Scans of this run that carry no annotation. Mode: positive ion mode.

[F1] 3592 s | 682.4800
other peaks: m/z 184.2200 484.5759 541.5980 551.6689 578.7335 584.7708 605.4722 619.7305 622.9003 624.5859 647.8110 663.8527
main peaks: m/z 646.8187 664.7609 665.6501

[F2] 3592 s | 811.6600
other peaks: m/z 628.7151
main peaks: m/z 184.0524 752.7206 793.8088

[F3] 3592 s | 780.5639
other peaks: m/z 387.3843 394.2021 416.3439 419.3896 420.4705 602.6146 611.6666 737.5912 761.7916
main peaks: m/z 388.3617 389.3875 390.3191 391.3841 392.4099 393.3995 417.4258 418.4029 600.6993 618.7150 639.6363 721.6074 762.6678

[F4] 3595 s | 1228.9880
other peaks: m/z 638.6657 835.5013 1115.3090
main peaks: m/z 566.3046 574.2595 655.7203 788.7773 789.8510 1183.2292

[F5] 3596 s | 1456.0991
other peaks: m/z 339.3713 340.4093 364.3405 365.3700 391.3283 587.7133 588.6501 613.8397 702.8140 727.6941 754.6530 755.7915 951.1105 951.9719 977.1088 1316.2391
main peaks: m/z 390.3701 728.6746 729.6393 977.9487

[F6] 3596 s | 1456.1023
other peaks: m/z 339.3065 364.2859 365.4033 587.6920 710.6827 754.6963 950.8802 976.9504
main peaks: m/z 390.3015 728.5962

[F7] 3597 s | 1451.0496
other peaks: m/z 580.7129 702.6782 704.7529 720.1519 722.7688 730.8356 971.0970 1294.9795 1433.5105
main peaks: m/z 426.4075 579.7860 605.6769 607.4312 608.9834 721.3866 731.7473 732.9348 748.1469 773.6786 1033.0415 1170.0087 1397.4178

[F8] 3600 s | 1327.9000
other peaks: m/z 495.3062 497.3297 551.4919 553.4166 607.5220 609.6661 762.7222 788.8734
main peaks: m/z 496.3544 552.4890 608.6050 663.5975 664.5331 665.6613

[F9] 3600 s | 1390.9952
other peaks: m/z 487.6625 691.7589 711.4688 725.7562 803.2559 1024.9664 1188.0148 1347.3878
main peaks: m/z 726.6243 727.4281 728.6465 989.1135 1373.1967

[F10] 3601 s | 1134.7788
other peaks: m/z 507.3521 532.5228 601.7360 618.8247 632.0657 649.3566 752.5190 756.8486 917.6324 1091.2018 1116.3011 1117.0764
main peaks: m/z 628.9114 629.6475 630.8376 646.6904 647.9386 648.7283 972.8417

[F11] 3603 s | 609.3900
other peaks: m/z 439.1876 440.2007 441.2070 495.2591 552.3299 609.3926
main peaks: m/z 496.2662 497.2691 553.3316

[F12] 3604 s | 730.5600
other peaks: m/z 339.3295 341.3081 367.3743 393.3539 394.3439 711.6587
main peaks: m/z 340.3167 364.2837 365.3152 366.3205 390.3241 391.3087 392.3236 589.6149 712.6416

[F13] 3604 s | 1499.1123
other peaks: m/z 365.3506 366.3076 391.3533 614.6401 629.6359 630.6481 631.7568 632.6863 729.8856 745.7728 771.7280 772.6371 773.7372 994.8315
main peaks: m/z 390.2991 605.5804 606.5784 746.6701 747.6466 754.6495 755.5879 995.8533

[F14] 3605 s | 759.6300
other peaks: m/z 185.0958
main peaks: m/z 184.0603 618.6281 741.7998

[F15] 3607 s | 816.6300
other peaks: m/z 186.0338
main peaks: m/z 184.0600 185.0519 631.6783

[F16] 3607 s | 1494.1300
other peaks: m/z 124.9974 142.1819 185.0761 439.1719 455.9163 546.0698 554.2014 561.1578 649.2128 750.3027 1055.2052 1151.1611 1233.3730 1298.0906 1300.6459 1348.0844 1372.3748 1403.3795
main peaks: m/z 184.0723 605.5471 606.5507 607.5505

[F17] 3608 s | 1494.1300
main peaks: m/z 605.6694 606.6674 607.6609 746.7001 747.7190 748.6831

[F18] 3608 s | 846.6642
other peaks: m/z 184.1052 659.8187 660.7946 787.9873 788.8093 828.7952
main peaks: m/z 661.7131

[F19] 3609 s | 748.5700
other peaks: m/z 184.0885 605.6758 606.6660
main peaks: m/z 607.6582

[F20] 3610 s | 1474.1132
other peaks: m/z 364.3463 365.2938 390.3435 391.3320 587.6871 589.6705 748.7404 969.9270 971.0300 996.1372 997.0040
main peaks: m/z 605.6102 606.6279 607.6274 728.6439 729.6781 730.6559 746.6091 747.6805

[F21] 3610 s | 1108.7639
other peaks: m/z 264.2744 328.9686 394.3809 458.2986 470.1089 478.4316 480.2401 499.9234 506.3222 522.3026 602.6399 604.8166 783.9238 806.7889 1028.8202
main peaks: m/z 548.2639 621.7184 622.7810 945.5723 946.9097 1052.9548 1091.0725

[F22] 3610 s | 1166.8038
other peaks: m/z 335.2491 526.5312 554.1978 565.4293 580.3564 603.1770 662.8484 746.8195 827.5148 841.7808 842.7510 946.9904 1023.8721 1033.7684
main peaks: m/z 564.5043 680.8929 806.7543 1004.9209 1148.8767

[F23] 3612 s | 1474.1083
other peaks: m/z 364.3012 390.3619 969.0033 995.0315 1333.2307
main peaks: m/z 605.6602 728.6854 746.5917

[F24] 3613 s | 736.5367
other peaks: m/z 185.0760 186.0768 266.2830
main peaks: m/z 184.0723 292.2984

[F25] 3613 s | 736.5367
other peaks: m/z 185.0781 186.0994 266.3267 294.3388 446.3192 607.4692 693.5797 718.7993 719.6189
main peaks: m/z 184.0446 292.3275 663.5178

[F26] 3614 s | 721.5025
other peaks: m/z 96.0356 140.1532 157.1967 185.0759 439.1628 495.2442 496.2442 530.1691 551.3090 605.5201 606.5004 650.9649
main peaks: m/z 184.0721

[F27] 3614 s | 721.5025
other peaks: m/z 185.1111 186.0798 335.3053 531.4969 580.8674 581.7747 607.5250 623.7697 662.8632 679.6853 705.5933
main peaks: m/z 184.0935 663.6754

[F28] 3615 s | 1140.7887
other peaks: m/z 261.2530 290.3304 518.3644 554.2600 624.9695 637.0359 835.2725 1080.0454 1097.0446 1124.0829
main peaks: m/z 535.5115 536.7478 553.3986 564.3367 577.7476 582.3619 654.7461 778.7910 816.9034 978.9240 1067.1116 1123.0703

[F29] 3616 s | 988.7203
other peaks: m/z 427.2217 808.8129 826.8304 971.5023
main peaks: m/z 646.7142 970.7850

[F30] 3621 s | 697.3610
other peaks: m/z 305.2670 322.6670 323.9750 678.8964
main peaks: m/z 323.3232 340.0271 680.2752

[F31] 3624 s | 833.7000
other peaks: m/z 185.9941 774.7599 815.7113
main peaks: m/z 184.0016 185.0202

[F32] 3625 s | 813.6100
other peaks: m/z 185.0471 754.7325 795.8304
main peaks: m/z 184.0425

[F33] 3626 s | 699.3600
other peaks: m/z 305.3231 340.0795 341.0811 342.1214 343.3799 567.8708 568.7828 681.2239
main peaks: m/z 323.3731 682.3095

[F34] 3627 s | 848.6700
other peaks: m/z 185.0590 246.0655 262.2149 510.4305 549.4951 603.6173 605.6920 632.6241 641.4358 661.8115 665.5815 682.6779 707.8442 747.8390 788.9723 831.8474 837.2823
main peaks: m/z 184.0928 663.7675 789.7123 790.7275 830.7174

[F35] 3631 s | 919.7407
other peaks: m/z 358.1081 359.1106
main peaks: m/z 184.0722 356.1025 357.1056

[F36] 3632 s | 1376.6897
other peaks: m/z 922.6852 1011.9618 1012.9109 1358.1577
main peaks: m/z 729.5961 779.8514 789.6681 790.7240 791.6855 796.8374 819.6787 1263.6287

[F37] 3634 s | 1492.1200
other peaks: m/z 135.0696 140.0748 158.9834 173.8106 235.2219 398.4034 400.8153 439.1357 547.4237 562.1956 594.6740 607.5520 758.0055 881.5706 920.5987 998.7794 1070.7952 1167.2493 1269.9287 1298.6185
main peaks: m/z 184.0722 605.5458

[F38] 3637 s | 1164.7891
other peaks: m/z 356.1130 1003.9768
main peaks: m/z 448.4838 452.5271 536.3416 555.9266 561.4952 562.3938 578.4819 588.5341 590.2502 592.6323 604.4155 605.5425 632.3118 642.6309 678.8279 995.0649 1003.0278 1022.4424 1105.8665 1146.9402

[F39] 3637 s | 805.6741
other peaks: m/z 620.7949 746.7445 747.7627 787.7656
main peaks: m/z 184.0315

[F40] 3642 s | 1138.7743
other peaks: m/z 282.2130 514.3539 522.5756 538.6142 563.4598 564.4470 634.8234 654.0316 815.9515 826.7670 838.7789 1040.9049 1082.9224
main peaks: m/z 308.1116 438.3563 535.3881 536.4723 566.4471 652.9670 771.0621 778.8071 1121.2416

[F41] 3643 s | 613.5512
other peaks: m/z 255.2954 277.3287 283.2874 284.2715 285.3046 297.3224 311.3643 315.2880 355.2375 356.1747 358.1725 359.1620 373.3410 501.4572 539.7492 577.7500 594.7016 596.6265
main peaks: m/z 279.3286 357.1606 557.5208 595.6773

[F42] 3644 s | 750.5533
other peaks: m/z 106.8943 120.9650 135.1158 204.2353 235.2064 245.9929 290.1834 335.2710 361.2703 384.2949 390.2774 443.8475 481.4265 578.3625 587.5311 607.5503
main peaks: m/z 164.0073 184.0722 185.0760 186.0765 707.4964

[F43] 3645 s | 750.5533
other peaks: m/z 184.0087 185.0750 186.1361 361.3124 412.2554 587.7229 606.8926 608.6061 626.7094 627.7108 663.5844 732.0770 732.8090
main peaks: m/z 390.3104 607.7077 609.6290 707.5552

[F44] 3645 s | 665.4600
other peaks: m/z 95.0859 184.0722 301.2914 309.2771 312.2837 440.2008 441.2076 495.2643 609.3925 646.6080 647.6167
main peaks: m/z 264.2660 265.2539 282.2774 283.2812 300.2873 310.2805 311.2824 496.2667 497.2682 552.3282 553.3311

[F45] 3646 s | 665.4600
other peaks: m/z 552.4678 553.4420
main peaks: m/z 608.6076 609.5065

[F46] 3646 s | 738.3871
other peaks: m/z 264.2968 268.2397 292.3409 295.3452 390.3537 421.3151 482.5072 558.5677 575.5649 576.7869 597.6396 615.7378 703.6304 719.9728 720.7766 721.6466
main peaks: m/z 266.2983 267.2585 663.4963 695.5591

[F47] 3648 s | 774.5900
other peaks: m/z 185.0537 631.6461 632.6979
main peaks: m/z 184.0528 633.6641

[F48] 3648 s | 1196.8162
main peaks: m/z 510.5104 539.4716 568.2392 577.4794 592.4480 610.4351 618.4744 621.1824 650.5363 709.7199 731.3917 785.1140 787.3821 788.9662 841.4545 844.7913 858.6785 873.1660 960.7064 1035.1256 1138.1459 1178.7539

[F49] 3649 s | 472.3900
main peaks: m/z 471.5382 472.4697

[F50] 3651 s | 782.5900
other peaks: m/z 292.2982 390.2752 577.5149 723.4846 764.5971
main peaks: m/z 146.9811 184.0724 391.3170 392.3214 393.3251 599.4969

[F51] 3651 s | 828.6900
other peaks: m/z 106.8942 162.9553 186.0760 259.2378 280.2738 350.3207 612.1753 648.6304 827.1429
main peaks: m/z 184.0721 185.0759 309.2756

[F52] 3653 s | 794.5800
other peaks: m/z 146.9809 264.2672 589.5547 614.5828 670.6070 735.5255
main peaks: m/z 120.9654 164.0073 184.0723 631.5630 653.5443 751.5204

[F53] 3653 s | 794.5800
other peaks: m/z 184.1251 632.7573 670.7239 671.7418
main peaks: m/z 614.6665 653.6473 735.6493 751.6198

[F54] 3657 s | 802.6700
other peaks: m/z 185.1404 186.1086 412.2949 511.3799 617.6200 639.7983 679.6565 784.7451
main peaks: m/z 184.0416 640.6868 661.7012 759.6174

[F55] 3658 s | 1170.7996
other peaks: m/z 560.2207 562.1755 567.3472 584.3694 586.4411 594.2092 603.7681 786.5717 814.7216 863.4971 972.9589 990.9313 1030.1423 1134.9058
main peaks: m/z 539.4694 666.6744 683.8651 684.8629 846.8450 1007.7893 1008.9575 1152.9543

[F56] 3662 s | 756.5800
other peaks: m/z 95.0851 266.2832 267.2864 363.2880 364.2683 365.2654 366.2693 366.3017 367.3083 615.5679
main peaks: m/z 184.0721 391.3186 392.3216 393.3248

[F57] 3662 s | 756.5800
other peaks: m/z 267.3353 367.3253 390.3424 394.3595
main peaks: m/z 364.3529 365.3365 366.3192 391.3929 392.4029 393.3816 615.6633 738.6914

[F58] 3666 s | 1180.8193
other peaks: m/z 310.3045 452.4108 476.2915 533.4581 564.3445 576.6759 577.2891 578.2917 595.4347 818.7612 856.8981 892.7272 974.9441 983.7123 1121.6295 1138.2939
main peaks: m/z 594.5713 676.7693 694.7726 1019.0367 1043.0935 1163.1442

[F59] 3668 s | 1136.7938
other peaks: m/z 506.2919 507.3036 528.7290 532.2084 535.7526 614.7600 700.8723 896.3198 973.7472 1119.0118
main peaks: m/z 408.2689 468.2762 508.2935 524.3839 525.3634 534.3233 568.7271 576.2587 650.7421 876.8672 974.9836 1093.1970

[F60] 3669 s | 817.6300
other peaks: m/z 186.0765
main peaks: m/z 184.0721 185.0758

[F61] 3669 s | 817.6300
other peaks: m/z 631.7020 633.7017
main peaks: m/z 184.0121 184.9800 186.0184 632.6393

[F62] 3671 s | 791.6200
main peaks: m/z 184.0722 185.0759 186.0765

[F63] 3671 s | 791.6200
other peaks: m/z 187.0720
main peaks: m/z 184.1084 185.0808 186.1274 606.6816

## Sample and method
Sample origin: Homo sapiens
Instrument: LTQ Orbitrap Velos
Preparation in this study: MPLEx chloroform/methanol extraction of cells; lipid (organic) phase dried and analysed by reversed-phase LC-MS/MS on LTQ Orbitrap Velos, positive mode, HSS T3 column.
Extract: MPLEx chloroform/methanol, lipid phase
Method: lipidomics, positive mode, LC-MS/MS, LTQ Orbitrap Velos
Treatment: icMERS-CoV infection
Material: primary human airway epithelial cells
Time: 48 h
Dataset: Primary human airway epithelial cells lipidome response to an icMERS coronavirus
